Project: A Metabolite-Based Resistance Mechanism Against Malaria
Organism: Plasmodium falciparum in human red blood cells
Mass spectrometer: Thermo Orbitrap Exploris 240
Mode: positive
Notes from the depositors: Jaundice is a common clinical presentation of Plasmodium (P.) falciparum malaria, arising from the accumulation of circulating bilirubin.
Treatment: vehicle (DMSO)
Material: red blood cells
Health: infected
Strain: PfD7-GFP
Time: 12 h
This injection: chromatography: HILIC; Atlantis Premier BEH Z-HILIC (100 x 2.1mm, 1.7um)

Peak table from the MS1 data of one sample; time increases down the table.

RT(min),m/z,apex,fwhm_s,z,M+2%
15.53,251.1847,7.7e4,9,-,-
15.55,125.9859,4.1e5,195,-,-
15.55,846.6071,2.2e5,11,3,-
15.55,838.3879,2.0e5,7,-,-
15.55,842.9425,1.8e5,8,3,-
15.55,845.4965,1.7e5,8,-,-
15.55,893.7613,1.3e5,14,-,-
15.55,93.4574,8.9e4,11,-,-
15.56,795.1038,2.2e5,17,-,-
15.56,845.6617,2.1e5,11,-,-
15.56,802.1535,1.9e5,12,-,-
15.56,843.1645,1.8e5,17,-,-
15.56,887.1133,1.6e5,7,-,-
15.56,760.3478,1.6e5,12,-,-
15.56,144.9565,1.4e5,55,-,-
15.56,882.6879,1.2e5,7,-,-
15.56,896.3470,1.2e5,13,-,-
15.56,847.9967,1.0e5,7,-,-
15.58,757.7013,3.9e5,5,-,-
15.58,839.2199,2.8e5,13,-,-
15.58,896.7009,2.6e5,5,-,-
15.58,882.4093,1.6e5,7,-,-
15.58,892.5874,1.3e5,7,-,-
15.59,838.9407,4.3e5,6,-,-
15.59,796.4202,3.0e5,7,-,-
15.59,800.2074,2.8e5,16,-,-
15.59,850.5591,2.3e5,9,-,-
15.59,802.3137,1.5e5,18,-,-
15.59,886.4070,1.4e5,11,-,-
15.61,889.7047,3.8e5,7,-,-
15.61,321.6995,3.7e5,8,-,-
15.61,842.5538,3.5e5,11,-,-
15.61,846.7190,2.0e5,24,-,-
15.61,837.1086,1.5e5,10,-,-
15.61,857.0662,1.1e5,15,-,-
15.61,813.2142,1.0e5,10,-,-
15.62,797.5794,3.1e5,17,-,-
15.62,756.3001,2.5e5,5,-,-
15.62,885.4645,1.9e5,20,-,-
15.62,723.1442,1.9e5,21,-,-
15.62,759.1495,1.8e5,24,-,-
15.62,795.3654,1.8e5,12,-,-
15.62,846.6625,1.6e5,18,-,-
15.62,886.6430,1.5e5,10,-,-
15.62,688.5473,1.5e5,14,-,-
15.62,642.3920,1.1e5,4,-,-
15.64,839.6086,1.8e5,21,-,-
15.64,795.9443,1.7e5,8,-,-
15.66,298.1866,3.2e5,8,-,-
15.66,841.9993,2.8e5,10,-,-
15.66,758.0497,2.3e5,18,-,-
15.66,847.1068,2.0e5,15,-,-
15.66,802.3661,1.5e5,43,-,-
15.66,844.9976,1.5e5,13,-,-
15.66,795.1548,1.4e5,9,-,-
15.66,839.9979,1.3e5,10,-,-
15.66,86.0961,9.4e4,9,-,-
15.67,844.3838,4.0e5,14,-,-
15.67,858.3927,2.6e5,6,-,-
15.67,793.8395,2.5e5,5,-,-
15.67,890.2351,1.9e5,8,-,-
15.67,839.5541,1.9e5,19,-,-
15.67,846.5509,1.9e5,14,-,-
15.67,759.9972,1.8e5,6,-,-
15.67,798.8934,1.6e5,6,-,-
15.69,794.6835,5.4e5,5,-,-
15.69,798.3678,2.8e5,13,-,-
15.69,758.3995,1.9e5,9,-,-
15.69,796.6308,1.8e5,20,-,-
15.69,798.6836,1.7e5,6,-,-
15.69,845.7190,1.1e5,5,-,-
15.70,838.4418,2.5e5,5,-,-
15.70,844.1626,2.3e5,33,-,-
15.70,839.7762,1.9e5,26,-,-
15.70,487.2122,1.7e5,4,-,-
15.70,760.0971,1.4e5,6,-,-
15.70,760.1984,1.1e5,6,-,-
15.70,136.0614,1.0e5,10,-,-
15.72,795.8935,2.6e5,6,-,-
15.72,844.8856,2.5e5,43,-,-
15.72,885.4641,2.4e5,7,-,-
15.72,795.3130,2.3e5,5,-,-
15.72,794.0497,2.1e5,26,-,-
15.72,758.2496,1.7e5,11,-,-
15.72,760.1471,1.3e5,5,-,-
15.73,799.1048,5.6e5,6,-,-
15.73,757.0002,4.2e5,21,-,-
15.73,805.5815,3.8e5,17,-,-
15.73,885.5768,3.5e5,17,-,-
15.73,887.2291,2.7e5,11,-,-
15.73,796.6838,2.5e5,6,-,-
15.73,882.6324,2.0e5,7,-,-
15.73,896.7027,1.9e5,15,-,-
15.73,896.8183,1.9e5,8,-,-
15.73,888.8209,1.5e5,20,-,-
15.73,845.8291,1.5e5,9,-,-
15.73,268.1035,1.4e5,230,-,-
15.75,844.6608,3.2e5,12,-,-
15.75,800.3652,3.0e5,9,-,-
15.75,894.2298,2.6e5,39,-,-
15.75,892.7605,2.2e5,19,-,-
15.76,857.7682,4.0e5,19,-,-
15.76,891.4099,3.8e5,11,-,-
15.76,885.6860,2.3e5,13,-,-
15.76,893.8179,1.7e5,11,-,-
15.78,838.6645,4.3e5,8,2,-
15.78,889.0569,3.1e5,14,-,-
15.78,794.5777,2.9e5,16,-,-
15.78,723.2393,2.9e5,17,-,-
15.78,893.9358,2.9e5,22,-,-
15.78,885.6297,2.7e5,5,-,-
15.78,797.9472,2.7e5,27,-,-
15.78,889.4673,2.1e5,11,-,-
15.78,850.2240,2.1e5,12,-,-
15.78,896.4662,2.1e5,30,-,-
15.78,839.3326,2.0e5,12,-,-
15.78,887.0541,1.9e5,14,-,-
15.78,88.5854,1.3e5,46,-,-
15.78,847.1619,1.2e5,8,-,-
15.79,857.6687,5.1e5,10,2,-
15.79,892.0559,4.7e5,8,-,-
15.79,890.1156,4.6e5,9,-,-
15.79,889.8803,4.3e5,6,-,-
15.79,840.6661,4.2e5,16,-,-
15.79,723.2871,4.1e5,4,-,-
15.79,894.1123,3.6e5,17,-,-
15.79,888.3500,3.6e5,24,-,-
15.79,837.3293,3.4e5,7,-,-
15.79,889.5270,2.9e5,8,-,-
15.79,93.4759,2.9e5,70,-,-
15.79,802.4165,2.8e5,6,-,-
15.79,503.3176,2.7e5,6,-,-
15.79,894.5245,2.7e5,13,-,-
15.79,850.1688,2.4e5,13,3,-
15.79,888.9387,2.3e5,34,-,-
15.79,721.5256,2.3e5,16,-,-
15.79,688.5467,2.3e5,6,-,-
15.79,759.7508,2.1e5,16,2,-
15.79,88.5737,2.1e5,67,-,-
15.79,666.0692,2.0e5,12,-,-
15.79,836.3321,1.7e5,20,-,-
15.79,93.5006,1.6e5,67,-,-
15.81,838.8305,5.6e5,8,-,-
15.81,857.2671,5.3e5,16,-,-
15.81,889.5860,4.0e5,24,-,-
15.81,891.7039,3.6e5,5,-,-
15.81,894.4663,3.0e5,17,-,-
15.81,797.7893,3.0e5,8,-,-
15.81,845.1645,3.0e5,5,-,-
15.81,779.3344,2.8e5,18,-,-
15.81,93.4697,2.6e5,80,-,-
15.81,796.5783,2.6e5,27,-,-
15.81,723.1919,2.4e5,12,-,-
15.81,798.5263,2.3e5,25,-,-
15.81,845.4397,2.3e5,6,-,-
15.81,307.0826,2.2e5,8,-,-
15.81,800.4730,2.2e5,11,-,-
15.81,188.1276,2.1e5,95,-,-
15.81,670.0754,1.8e5,14,-,-
15.81,88.5796,1.8e5,72,-,-
15.81,68.2406,1.7e5,5,-,-
15.81,794.2605,1.7e5,19,-,-
15.81,895.7617,1.5e5,10,-,-
15.81,799.7880,1.5e5,6,-,-
15.81,98.9940,1.2e5,10,-,-
15.82,893.0565,5.4e5,23,-,-
15.82,887.4074,5.0e5,7,1,-
15.82,796.2100,4.7e5,15,-,-
15.82,841.9441,4.4e5,6,-,-
15.82,840.2214,4.4e5,8,-,-
15.82,794.8934,4.4e5,21,-,-
15.82,891.2943,4.3e5,8,1,-
15.82,888.2312,4.1e5,21,-,-
15.82,887.9968,4.0e5,8,-,-
15.82,888.9968,4.0e5,5,-,-
15.82,802.2600,3.9e5,15,-,-
15.82,756.4992,3.9e5,14,-,-
15.82,888.0551,3.8e5,17,-,-
15.82,844.6062,3.8e5,19,-,-
15.82,798.6316,3.6e5,7,-,-
15.82,892.4688,3.4e5,6,-,-
15.82,779.7902,3.3e5,9,-,-
15.82,882.4086,3.3e5,16,-,-
15.82,838.2746,3.2e5,13,2,-
15.82,844.0543,3.2e5,11,-,-
15.82,794.3163,3.2e5,10,-,-
15.82,896.6431,3.1e5,13,-,-
15.82,714.7244,2.7e5,19,-,-
15.82,896.5833,2.4e5,13,-,-
15.82,887.9380,2.3e5,17,-,-
15.82,886.5256,2.2e5,31,-,-
15.82,832.2680,2.0e5,9,-,-
15.82,651.1142,1.9e5,9,-,-
15.82,98.9613,1.9e5,18,-,-
15.82,714.8082,1.9e5,6,-,-
15.82,887.1115,1.7e5,13,-,-
15.82,800.4194,1.7e5,8,-,-
15.82,98.9875,1.5e5,9,-,-
15.82,850.1122,1.4e5,8,-,-
15.84,891.3518,4.3e5,13,-,-
15.84,887.1715,3.9e5,8,-,-
15.84,838.7196,3.9e5,12,-,-
15.84,858.3917,3.7e5,6,-,-
15.84,888.2903,3.6e5,22,-,-
15.84,805.6348,3.4e5,12,-,-
15.84,797.6846,2.8e5,11,-,-
15.84,840.8314,2.7e5,13,-,-
15.84,887.8784,2.6e5,29,1,-
15.84,797.6325,2.2e5,11,-,-
15.84,886.4667,2.0e5,4,-,-
15.84,756.6504,1.9e5,6,-,-
15.84,835.5516,1.8e5,12,-,-
15.84,888.6440,1.7e5,15,-,-
15.84,98.9548,1.5e5,14,-,-
15.84,651.1039,1.3e5,6,-,-
15.84,669.0775,1.3e5,7,-,-
15.85,889.7044,5.6e5,8,-,-
15.85,797.5268,5.6e5,13,-,-
15.85,893.1161,5.5e5,17,-,-
15.85,843.3861,4.9e5,12,-,-
15.85,798.2624,4.8e5,15,-,-
15.85,838.1065,4.4e5,11,-,-
15.85,797.8944,4.2e5,16,-,-
15.85,794.7877,3.9e5,8,-,-
15.85,794.9471,3.9e5,8,-,-
15.85,885.4092,3.9e5,9,1,-
15.85,857.1671,3.6e5,12,-,-
15.85,891.4682,3.4e5,14,-,-
15.85,796.4729,3.4e5,20,-,-
15.85,755.1489,3.2e5,14,-,-
15.85,800.2604,3.1e5,8,-,-
15.85,172.1328,3.0e5,170,-,-
15.85,93.4821,2.9e5,76,-,-
15.85,894.4059,2.7e5,12,-,-
15.85,723.3352,2.5e5,9,-,-
15.85,98.9744,2.4e5,18,-,-
15.85,93.4882,2.4e5,113,-,-
15.85,802.5746,2.1e5,11,-,-
15.85,886.1741,1.9e5,10,-,-
15.85,888.4670,1.9e5,24,-,-
15.85,886.7029,1.9e5,11,-,-
15.85,836.9395,1.9e5,7,-,-
15.85,795.1033,1.8e5,5,-,-
15.85,805.7913,1.6e5,4,-,-
15.85,894.8796,1.3e5,14,-,-
15.85,93.4574,1.3e5,21,-,-
15.87,721.4295,4.7e5,5,-,-
15.87,779.6994,4.3e5,10,-,-
15.87,896.5247,4.1e5,13,-,-
15.87,796.7366,4.0e5,30,-,-
15.87,892.9379,3.9e5,17,-,-
15.87,837.9952,3.9e5,22,-,-
15.87,844.3287,3.8e5,23,2,-
15.87,794.6299,3.4e5,17,-,-
15.87,842.9989,3.4e5,10,-,-
15.87,839.5533,3.2e5,12,-,-
15.87,842.9427,2.9e5,20,-,-
15.87,802.3131,2.4e5,17,-,-
15.87,93.4944,2.1e5,76,-,-
15.87,93.4635,1.8e5,72,-,-
15.88,799.5803,5.0e5,14,-,-
15.88,796.1570,4.5e5,12,-,-
15.88,843.9440,4.3e5,14,-,-
15.88,890.0577,3.5e5,22,-,-
15.88,170.1171,2.7e5,88,-,-
15.88,798.9461,2.5e5,19,-,-
15.88,802.4707,2.3e5,18,-,-
15.88,837.8863,2.3e5,21,2,-
15.88,897.9952,2.0e5,6,-,-
15.88,98.9679,1.9e5,19,-,-
15.88,98.9809,1.8e5,15,-,-
15.88,845.4957,1.6e5,15,-,-
15.88,805.7384,1.5e5,7,-,-
15.88,802.6845,1.4e5,6,-,-
15.88,889.4072,1.4e5,4,-,-
15.88,714.8920,1.3e5,14,-,-
15.90,890.3518,4.9e5,17,-,-
15.90,888.1144,4.3e5,19,-,-
15.90,796.5261,2.7e5,37,-,-
15.90,857.8687,2.2e5,27,-,-
15.90,836.4408,2.1e5,7,-,-
15.90,115.1226,1.5e5,28,-,-
15.90,758.3013,1.3e5,5,-,-
15.92,757.6513,5.1e5,18,1,-
15.92,846.7177,4.0e5,17,-,-
15.92,893.5861,3.5e5,12,-,-
15.92,796.6846,3.3e5,12,1,-
15.92,721.0483,3.0e5,13,-,-
15.92,688.5472,2.8e5,6,-,-
15.92,896.8180,2.6e5,6,-,-
15.92,760.1964,2.1e5,18,-,-
15.92,858.3381,1.7e5,7,-,-
15.93,843.9989,3.0e5,31,-,-
15.93,892.5856,2.4e5,14,-,-
15.93,793.1549,1.6e5,8,-,-
15.93,305.3024,1.4e5,43,-,-
15.93,100.1117,1.1e5,20,-,-
15.95,892.9972,4.6e5,10,-,-
15.95,723.2394,3.5e5,7,-,-
15.95,838.6088,3.4e5,17,-,-
15.95,757.7012,2.5e5,14,-,-
15.95,779.8818,2.4e5,31,-,-
15.95,894.3462,2.4e5,6,-,-
15.95,88.5679,2.2e5,75,-,-
15.95,847.9398,1.6e5,7,-,-
15.95,758.0000,1.1e5,7,-,-
15.96,850.3910,4.5e5,15,-,-
15.96,838.2189,3.4e5,26,-,-
15.96,794.1560,3.1e5,9,-,-
15.96,882.5218,2.8e5,14,-,-
15.96,843.1094,2.8e5,19,-,-
15.96,758.2498,2.1e5,18,-,-
15.96,758.6000,1.5e5,11,-,-
15.96,93.5068,1.3e5,18,-,-
15.96,885.2894,1.1e5,9,-,-
15.98,794.6824,3.3e5,18,-,-
15.98,844.7178,2.7e5,6,-,-
15.98,895.4650,2.6e5,13,-,-
15.98,850.5581,1.6e5,6,-,-
15.99,891.2355,5.3e5,17,-,-
15.99,721.5252,3.3e5,7,-,-
15.99,723.1920,2.5e5,10,-,-
15.99,847.8296,1.8e5,7,-,-
15.99,755.0478,1.5e5,6,-,-
15.99,885.3485,1.5e5,7,-,-
16.01,837.9415,4.2e5,3,-,-
16.01,802.3646,3.1e5,10,-,-
16.01,836.9958,1.7e5,6,-,-
16.02,889.6457,4.3e5,11,-,-
16.02,798.9979,3.7e5,16,-,-
16.02,839.1088,3.5e5,19,-,-
16.02,796.0519,3.4e5,10,-,-
16.02,794.1034,2.9e5,8,-,-
16.02,887.2910,2.8e5,33,-,-
16.02,802.0486,2.5e5,11,-,-
16.02,805.6865,2.4e5,8,-,-
16.02,758.7506,2.1e5,8,-,-
16.02,794.3664,2.1e5,8,-,-
16.02,714.8086,2.1e5,6,-,-
16.02,837.1617,1.8e5,5,-,-
16.02,885.9086,1.6e5,10,-,-
16.04,885.6863,4.5e5,7,-,-
16.04,798.3670,4.1e5,9,-,-
16.04,723.3829,3.7e5,11,-,-
16.04,838.3303,3.5e5,6,-,-
16.04,888.5272,3.1e5,12,-,-
16.04,802.4171,2.7e5,7,-,-
16.04,805.7401,2.6e5,9,-,-
16.04,839.9983,2.4e5,17,-,-
16.04,88.5620,2.3e5,64,-,-
16.04,760.2472,2.1e5,4,-,-
16.04,885.6297,2.0e5,17,-,-
16.04,894.5828,2.0e5,11,-,-
16.05,844.3837,4.9e5,13,-,-
16.05,837.3864,3.4e5,6,-,-
16.05,846.9400,3.3e5,32,-,-
16.05,885.5760,2.9e5,6,1,-
16.05,757.7511,1.5e5,7,-,-
16.07,779.4259,4.7e5,31,-,-
16.07,795.4720,3.7e5,12,-,-
16.07,756.3995,3.3e5,41,-,-
16.07,714.7246,2.7e5,14,-,-
16.07,805.4768,2.6e5,17,-,-
16.07,840.1095,2.1e5,10,-,-
16.07,888.8794,2.0e5,9,-,-
16.07,794.2599,1.9e5,7,-,-
16.07,714.6411,1.8e5,15,-,-
16.07,688.5013,1.6e5,7,-,-
16.07,888.9978,1.6e5,13,-,-
16.07,845.1645,1.3e5,9,-,-
16.08,799.9434,4.9e5,29,-,-
16.08,759.2499,4.8e5,6,-,-
16.08,800.1011,3.8e5,8,-,-
16.08,887.3479,3.1e5,30,-,-
16.08,799.7860,2.9e5,16,-,-
16.08,721.5729,2.0e5,13,-,-
16.08,846.5512,1.8e5,19,3,-
16.08,144.9564,1.3e5,40,-,-
16.08,139.1226,1.2e5,10,-,-
16.10,779.6084,5.6e5,17,-,-
16.10,756.5500,3.9e5,9,-,-
16.10,844.2723,3.6e5,16,-,-
16.10,798.6311,3.2e5,15,-,-
16.10,799.7349,2.9e5,19,-,-
16.10,378.0569,2.2e5,6,-,-
16.10,793.3112,2.2e5,6,-,-
16.10,892.5277,1.8e5,6,-,-
16.10,755.2482,1.4e5,8,-,-
16.11,841.8335,4.5e5,17,-,-
16.11,850.3355,4.0e5,27,-,-
16.11,846.8294,3.5e5,15,-,-
16.11,755.1489,3.0e5,8,-,-
16.11,723.4780,2.8e5,10,-,-
16.11,839.7210,2.5e5,25,-,-
16.11,846.6631,2.4e5,32,-,-
16.11,756.2485,2.3e5,24,-,-
16.11,845.6608,2.1e5,11,-,-
16.11,886.4672,2.0e5,10,-,-
16.11,762.2480,1.7e5,10,-,-
16.11,851.6634,1.6e5,6,-,-
